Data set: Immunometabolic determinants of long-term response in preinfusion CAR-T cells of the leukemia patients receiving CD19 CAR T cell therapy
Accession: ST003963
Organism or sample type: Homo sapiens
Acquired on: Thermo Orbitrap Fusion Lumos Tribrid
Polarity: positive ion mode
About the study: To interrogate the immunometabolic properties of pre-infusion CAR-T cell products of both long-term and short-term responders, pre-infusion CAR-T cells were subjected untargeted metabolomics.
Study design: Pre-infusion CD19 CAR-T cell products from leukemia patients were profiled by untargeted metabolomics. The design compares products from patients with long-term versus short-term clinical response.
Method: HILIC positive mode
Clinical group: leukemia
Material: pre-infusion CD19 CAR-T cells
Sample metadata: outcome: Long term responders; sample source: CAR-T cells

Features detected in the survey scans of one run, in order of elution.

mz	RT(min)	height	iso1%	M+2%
155.974	1.29	5.0e5	-	-
197.001	1.29	3.5e5	-	-
72.068	1.29	2.7e5	-	-
197.103	1.29	2.2e5	-	-
205.108	1.29	2.0e5	-	-
195.088	1.29	1.2e5	-	-
94.052	1.29	1.1e5	-	-
206.140	1.30	2.7e5	-	-
245.151	1.30	2.4e5	-	-
268.131	1.30	2.1e5	-	-
234.135	1.30	1.9e5	-	-
259.130	1.30	1.6e5	-	-
245.115	1.30	1.6e5	-	-
259.167	1.30	1.3e5	-	-
180.077	1.30	1.2e5	-	-
250.144	1.30	1.1e5	-	-
115.087	1.31	1.1e6	-	-
204.124	1.31	5.5e5	-	-
218.140	1.31	2.4e5	-	-
167.129	1.31	2.2e5	-	-
150.091	1.31	1.7e5	-	-
127.123	1.31	1.5e5	-	-
208.170	1.31	1.5e5	-	-
224.128	1.31	1.5e5	-	-
254.115	1.31	1.3e5	-	-
211.119	1.32	2.8e5	-	-
329.005	1.32	2.2e5	-	-
157.061	1.32	1.4e5	-	-
253.130	1.32	1.3e5	-	-
126.066	1.33	1.1e6	-	-
137.082	1.33	1.0e6	-	-
109.076	1.33	7.8e5	-	-
96.056	1.33	7.1e5	-	-
120.056	1.33	6.4e5	-	-
135.079	1.33	5.8e5	-	-
160.074	1.33	2.4e5	-	-
168.077	1.33	2.2e5	-	-
133.063	1.33	1.3e5	-	-
175.098	1.34	1.2e6	-	-
148.087	1.34	8.1e5	-	-
